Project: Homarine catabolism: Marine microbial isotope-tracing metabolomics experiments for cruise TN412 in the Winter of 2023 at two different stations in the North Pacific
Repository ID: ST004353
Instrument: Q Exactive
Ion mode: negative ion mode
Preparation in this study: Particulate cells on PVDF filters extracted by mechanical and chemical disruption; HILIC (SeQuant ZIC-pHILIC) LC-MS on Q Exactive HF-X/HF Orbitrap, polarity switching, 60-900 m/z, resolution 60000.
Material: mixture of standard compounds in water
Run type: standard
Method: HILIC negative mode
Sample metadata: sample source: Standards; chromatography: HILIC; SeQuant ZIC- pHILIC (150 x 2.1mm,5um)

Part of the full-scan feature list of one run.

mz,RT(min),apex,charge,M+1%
94.040,11.05,4.3e4,-,-
195.905,11.05,3.7e4,-,-
126.030,11.05,3.7e4,-,-
136.051,11.06,3.7e5,-,-
110.035,11.06,2.4e5,-,-
90.009,11.06,1.9e5,-,-
144.056,11.06,1.4e5,-,-
75.993,11.06,1.3e5,-,-
152.046,11.06,7.8e4,-,-
120.019,11.06,7.6e4,-,-
181.997,11.06,5.5e4,-,-
163.999,11.06,5.3e4,-,-
204.088,11.06,5.0e4,-,-
142.040,11.06,5.0e4,-,-
122.071,11.06,4.9e4,-,-
158.035,11.06,4.5e4,-,-
146.024,11.06,4.5e4,-,-
179.057,11.06,4.2e4,-,-
79.956,11.08,2.6e5,-,-
548.177,11.08,2.5e5,-,-
297.972,11.08,9.2e4,-,-
146.054,11.08,5.0e4,-,-
135.019,11.08,3.9e4,-,-
289.002,11.08,3.8e4,-,-
191.057,11.08,3.7e4,-,-
271.004,11.10,8.9e4,-,-
125.006,11.10,7.2e4,-,-
98.966,11.10,6.9e4,-,-
78.918,11.10,4.6e4,-,-
157.011,11.10,3.7e4,-,-
175.062,11.11,1.9e5,-,-
125.035,11.11,1.4e5,-,-
163.986,11.11,1.1e5,-,-
61.036,11.11,9.0e4,-,-
196.062,11.11,5.3e4,-,-
120.056,11.13,4.0e5,-,-
122.035,11.13,2.8e5,-,-
65.997,11.13,2.3e5,-,-
124.051,11.13,2.0e5,-,-
69.008,11.13,1.4e5,-,-
149.046,11.13,1.3e5,-,-
119.024,11.13,1.1e5,-,-
110.043,11.13,9.0e4,-,-
162.078,11.13,7.4e4,-,-
152.970,11.13,6.8e4,-,-
127.050,11.13,5.9e4,-,-
159.030,11.13,5.4e4,-,-
84.027,11.13,4.7e4,-,-
178.061,11.13,4.6e4,-,-
132.019,11.13,4.4e4,-,-
199.062,11.13,3.6e4,-,-
61.017,11.16,2.3e5,-,-
61.037,11.16,6.2e4,-,-
176.082,11.16,3.5e4,-,-
173.957,11.17,5.8e4,-,-
125.071,11.17,3.6e4,-,-
132.983,11.22,2.3e5,-,-
129.055,11.22,3.5e4,-,-
154.946,11.25,2.3e5,-,-
206.103,11.25,6.3e4,-,-
268.104,11.25,4.8e4,-,-
171.138,11.25,3.8e4,-,-
122.035,11.28,1.9e5,-,-
132.983,11.30,2.4e5,-,-
98.035,11.30,6.8e4,-,-
84.044,11.30,4.6e4,-,-
61.043,11.30,3.9e4,-,-
196.062,11.30,3.9e4,-,-
256.946,11.30,3.6e4,-,-
61.036,11.31,6.6e4,-,-
155.946,11.31,4.1e4,-,-
117.003,11.34,4.2e4,-,-
174.954,11.34,4.0e4,-,-
257.034,11.36,1.9e5,-,-
140.965,11.36,1.2e5,-,-
198.956,11.36,5.1e4,-,-
188.954,11.36,4.3e4,-,-
132.983,11.39,3.0e5,-,-
174.940,11.41,5.9e4,-,-
211.912,11.42,4.7e4,-,-
61.017,11.44,3.7e5,-,-
214.081,11.44,1.2e5,-,-
95.975,11.44,1.1e5,-,-
140.461,11.44,5.6e4,-,-
96.984,11.44,5.6e4,-,-
171.932,11.45,2.5e5,-,-
282.925,11.45,6.1e4,-,-
195.905,11.45,4.3e4,-,-
80.964,11.47,3.9e5,-,-
280.929,11.47,2.7e5,-,-
138.952,11.47,2.1e5,-,-
140.958,11.47,1.7e5,-,-
302.911,11.47,1.1e5,-,-
180.957,11.47,7.1e4,-,-
455.098,11.47,4.3e4,-,-
238.948,11.47,3.7e4,-,-
79.956,11.48,3.0e5,-,-
61.027,11.48,6.3e4,-,-
108.038,11.50,7.2e4,-,-
232.924,11.50,5.4e4,-,-
174.954,11.50,4.5e4,-,-
243.100,11.50,4.1e4,-,-
150.937,11.50,3.7e4,-,-
134.960,11.51,1.4e5,-,-
214.934,11.51,5.4e4,-,-
117.018,11.51,5.1e4,-,-
235.953,11.53,5.0e4,-,-
205.073,11.54,4.2e4,-,-
61.043,11.54,3.8e4,-,-
147.067,11.56,2.0e5,-,-
161.046,11.56,1.1e5,-,-
146.035,11.56,8.9e4,-,-
225.089,11.56,6.8e4,-,-
158.030,11.56,6.1e4,-,-
230.105,11.56,4.8e4,-,-
169.051,11.56,4.3e4,-,-
211.073,11.56,4.3e4,-,-
61.001,11.57,2.5e5,-,-
90.009,11.57,2.5e5,-,-
173.082,11.57,1.4e5,-,-
160.051,11.57,1.2e5,-,-
198.078,11.57,1.1e5,-,-
133.040,11.57,1.1e5,-,-
184.062,11.57,7.4e4,-,-
174.078,11.57,7.3e4,-,-
115.029,11.57,6.3e4,-,-
179.057,11.57,6.0e4,-,-
147.030,11.57,5.9e4,-,-
228.088,11.57,5.7e4,-,-
142.040,11.57,5.6e4,-,-
193.073,11.57,5.1e4,-,-
148.062,11.57,5.0e4,-,-
191.057,11.57,5.0e4,-,-
229.084,11.57,4.9e4,-,-
110.024,11.57,4.5e4,-,-
255.100,11.57,4.3e4,-,-
155.035,11.57,4.2e4,-,-
80.964,11.59,4.0e5,-,-
118.050,11.59,3.0e5,-,-
99.019,11.59,1.5e5,-,-
201.078,11.59,6.8e4,-,-
188.057,11.59,6.4e4,-,-
151.039,11.59,4.5e4,-,-
172.051,11.59,4.1e4,-,-
140.046,11.61,8.3e4,-,-
113.034,11.61,7.4e4,-,-
104.024,11.61,6.5e4,-,-
178.061,11.61,4.5e4,-,-
82.029,11.62,3.9e5,-,-
81.045,11.62,3.5e5,-,-
66.008,11.62,3.3e5,-,-
98.006,11.62,2.6e5,-,-
95.024,11.62,2.4e5,-,-
107.024,11.62,2.3e5,-,-
108.019,11.62,2.0e5,-,-
138.066,11.62,1.9e5,-,-
93.008,11.62,1.8e5,-,-
97.040,11.62,1.8e5,-,-
228.081,11.62,1.8e5,-,-
76.987,11.62,1.3e5,-,-
134.071,11.62,1.2e5,-,-
116.024,11.62,1.1e5,-,-
137.035,11.62,1.1e5,-,-
76.003,11.62,7.9e4,-,-
61.027,11.62,7.0e4,-,-
200.094,11.62,6.9e4,-,-
79.029,11.62,6.5e4,-,-
139.050,11.62,6.4e4,-,-
94.003,11.62,6.2e4,-,-
123.019,11.62,6.2e4,-,-
159.030,11.62,5.4e4,-,-
143.035,11.62,5.4e4,-,-
235.031,11.62,5.0e4,-,-
88.003,11.62,4.5e4,-,-
94.040,11.62,3.5e4,-,-
121.051,11.64,3.8e5,-,-
134.035,11.64,3.8e5,-,-
148.051,11.64,3.7e5,-,-
131.035,11.64,3.3e5,1,8
122.035,11.64,3.3e5,-,-
130.040,11.64,3.2e5,-,-
118.040,11.64,3.2e5,-,-
163.062,11.64,2.9e5,-,-
157.051,11.64,2.9e5,-,-
171.067,11.64,2.8e5,-,-
133.051,11.64,2.7e5,-,-
159.067,11.64,2.5e5,-,-
150.066,11.64,2.3e5,-,-
186.078,11.64,1.8e5,-,-
162.066,11.64,1.7e5,-,-
189.078,11.64,1.4e5,-,-
144.056,11.64,1.3e5,-,-
177.077,11.64,1.3e5,-,-
96.056,11.64,1.2e5,-,-
111.019,11.64,1.2e5,-,-
119.024,11.64,1.1e5,-,-
172.062,11.64,1.1e5,-,-
173.046,11.64,9.9e4,-,-
187.062,11.64,9.9e4,-,-
190.073,11.64,9.2e4,-,-
161.082,11.64,8.4e4,-,-
158.046,11.64,7.4e4,-,-
164.046,11.64,7.2e4,-,-
185.083,11.64,7.0e4,-,-
138.030,11.64,6.3e4,-,-
191.093,11.64,6.1e4,-,-
93.045,11.64,5.1e4,-,-
151.062,11.64,5.0e4,-,-
122.071,11.64,4.9e4,-,-
158.035,11.64,4.6e4,-,-
124.009,11.64,3.8e4,-,-
84.044,11.64,3.7e4,-,-
61.036,11.65,7.0e4,-,-
174.066,11.65,6.3e4,-,-
203.093,11.65,5.3e4,-,-
117.045,11.65,5.2e4,-,-
137.046,11.65,4.4e4,-,-
61.115,11.67,1.7e5,-,-
157.061,11.68,1.3e5,-,-
150.030,11.68,5.5e4,-,-
112.039,11.70,4.0e4,-,-
212.018,11.70,3.5e4,-,-
132.983,11.73,2.8e5,-,-
61.017,11.73,2.5e5,-,-
198.956,11.73,3.9e4,-,-
61.036,11.74,6.0e4,-,-
200.057,11.74,4.4e4,-,-
150.958,11.74,3.5e4,-,-
148.961,11.76,1.8e5,-,-
61.005,11.76,6.4e4,-,-
293.045,11.78,8.6e4,-,-
192.972,11.78,5.1e4,-,-
61.027,11.81,6.7e4,-,-
61.017,11.84,1.4e5,-,-
209.975,11.84,5.3e4,-,-
155.017,11.84,4.9e4,-,-
151.039,11.84,4.6e4,-,-
256.236,11.84,3.8e4,-,-
211.912,11.84,3.8e4,-,-
114.933,11.85,4.4e4,-,-
61.001,11.87,3.0e5,-,-
175.999,11.87,5.4e4,-,-
233.990,11.87,4.9e4,-,-
61.017,11.89,3.1e5,-,-
193.997,11.89,1.5e5,-,-
112.039,11.89,4.0e4,-,-
195.905,11.89,4.0e4,-,-
165.019,11.90,1.1e5,-,-
158.071,11.90,5.4e4,-,-
61.115,11.92,1.6e5,-,-
193.073,11.92,4.3e4,-,-
147.030,11.92,4.0e4,-,-
251.988,11.93,4.2e4,-,-
151.062,11.95,5.5e4,-,-
95.979,11.98,2.5e5,-,-
87.044,11.98,1.9e5,-,-
61.037,11.98,4.7e4,-,-
157.011,11.98,4.7e4,-,-
114.933,11.98,4.0e4,-,-
120.056,11.99,4.0e5,-,-
81.045,11.99,3.1e5,-,-
76.987,11.99,1.8e5,-,-
166.061,11.99,8.3e4,-,-
72.992,11.99,6.6e4,-,-
162.078,11.99,6.0e4,-,-
84.027,11.99,4.7e4,-,-
117.045,11.99,4.5e4,-,-
158.035,11.99,4.1e4,-,-
137.054,11.99,3.9e4,-,-
149.054,11.99,3.5e4,-,-
130.040,12.01,3.5e5,-,-
89.013,12.01,1.2e5,-,-
216.089,12.01,8.7e4,-,-
178.061,12.01,4.5e4,-,-
61.036,12.03,7.4e4,-,-
155.035,12.03,5.2e4,-,-
169.051,12.03,3.7e4,-,-
115.014,12.04,3.8e4,-,-
61.115,12.06,1.5e5,-,-
186.025,12.06,8.6e4,-,-
168.027,12.06,4.7e4,-,-
87.019,12.06,4.6e4,-,-
540.054,12.07,2.3e5,-,-
108.019,12.09,1.7e5,-,-
125.035,12.09,1.5e5,-,-
67.029,12.09,1.4e5,-,-
204.088,12.09,5.0e4,-,-
85.028,12.10,1.3e5,-,-
79.029,12.10,4.7e4,-,-
195.905,12.12,3.8e4,-,-
134.046,12.13,5.6e4,-,-
386.036,12.13,4.8e4,-,-
664.108,12.13,4.3e4,-,-
265.079,12.15,5.4e4,-,-
247.081,12.15,4.5e4,-,-
88.003,12.15,4.4e4,-,-
164.065,12.15,3.8e4,-,-
101.034,12.15,3.6e4,-,-
154.061,12.17,5.3e4,-,-
146.054,12.17,4.0e4,-,-
150.030,12.18,5.8e4,-,-
196.062,12.18,5.1e4,-,-
212.132,12.18,4.5e4,-,-
151.050,12.18,4.4e4,-,-
115.003,12.18,4.0e4,-,-
137.046,12.18,3.8e4,-,-
61.027,12.20,8.3e4,-,-
76.003,12.20,8.1e4,-,-
151.039,12.20,3.9e4,-,-
117.045,12.21,4.4e4,-,-
121.040,12.23,1.7e5,-,-
157.011,12.23,5.0e4,-,-
61.017,12.24,3.9e5,-,-
121.028,12.24,1.2e5,-,-
243.018,12.24,1.1e5,-,-
138.019,12.24,5.4e4,-,-
61.001,12.26,4.0e5,-,-
102.055,12.26,2.4e5,-,-
61.036,12.26,7.5e4,-,-
112.998,12.26,5.0e4,-,-
93.019,12.26,4.6e4,-,-
114.933,12.26,3.8e4,-,-
210.059,12.27,1.1e5,-,-
144.066,12.29,2.4e5,-,-
141.000,12.29,1.0e5,-,-
135.970,12.29,4.8e4,-,-
148.112,12.29,4.6e4,-,-
100.076,12.29,3.5e4,-,-
337.906,12.30,3.8e4,-,-
61.017,12.32,3.5e5,-,-
170.045,12.32,1.7e5,-,-
91.021,12.32,1.5e5,-,-
211.912,12.32,7.8e4,-,-
228.036,12.32,6.9e4,-,-
72.008,12.32,6.2e4,-,-
228.089,12.32,4.8e4,-,-
212.017,12.32,4.2e4,-,-
137.046,12.32,4.0e4,-,-
194.905,12.33,2.2e5,-,-
183.067,12.33,6.6e4,-,-
115.029,12.33,5.0e4,-,-
199.073,12.33,4.2e4,-,-
207.959,12.35,4.1e4,-,-
88.039,12.36,3.2e5,-,-
134.071,12.36,9.8e4,-,-
135.055,12.36,8.2e4,-,-
79.956,12.36,7.4e4,-,-
127.050,12.36,5.6e4,-,-
225.089,12.36,5.0e4,-,-
195.905,12.36,5.0e4,-,-
196.062,12.36,4.5e4,-,-
212.235,12.36,4.4e4,-,-
149.962,12.36,3.6e4,-,-
148.062,12.36,3.6e4,-,-
174.954,12.36,3.5e4,-,-
61.115,12.38,1.8e5,-,-
108.019,12.38,1.7e5,-,-
191.982,12.38,9.9e4,-,-
104.024,12.38,8.1e4,-,-
101.034,12.38,4.3e4,-,-
214.081,12.40,1.3e5,-,-
211.277,12.40,3.8e4,-,-
61.036,12.41,9.6e4,-,-
139.025,12.41,8.4e4,-,-
61.027,12.41,7.9e4,-,-
180.957,12.41,5.1e4,-,-
188.954,12.43,4.1e4,-,-
100.003,12.44,3.9e4,-,-
80.011,12.44,3.6e4,-,-
137.035,12.46,8.7e4,-,-
61.037,12.46,5.4e4,-,-
203.093,12.46,4.6e4,-,-
214.933,12.46,4.5e4,-,-
157.011,12.46,4.2e4,-,-
179.057,12.46,4.2e4,-,-
141.030,12.46,4.1e4,-,-
151.050,12.46,3.8e4,-,-
172.070,12.46,3.8e4,-,-
212.017,12.46,3.7e4,-,-
196.013,12.46,3.5e4,-,-
114.933,12.47,3.7e4,-,-
61.001,12.49,1.9e5,-,-
115.002,12.49,4.0e4,-,-
140.018,12.50,9.7e4,-,-
178.002,12.50,6.0e4,-,-
191.057,12.50,4.6e4,-,-
115.050,12.50,4.5e4,-,-
155.035,12.50,4.1e4,-,-
222.929,12.50,3.6e4,-,-
84.044,12.50,3.6e4,-,-
169.097,12.50,3.6e4,-,-
99.925,12.53,5.0e4,-,-
146.054,12.55,3.7e4,-,-
174.940,12.57,4.7e4,-,-
71.013,12.58,5.4e4,-,-
146.024,12.58,3.8e4,-,-
61.017,12.61,3.3e5,-,-
170.996,12.61,4.2e4,-,-
78.918,12.61,3.8e4,-,-
258.032,12.63,5.1e4,-,-
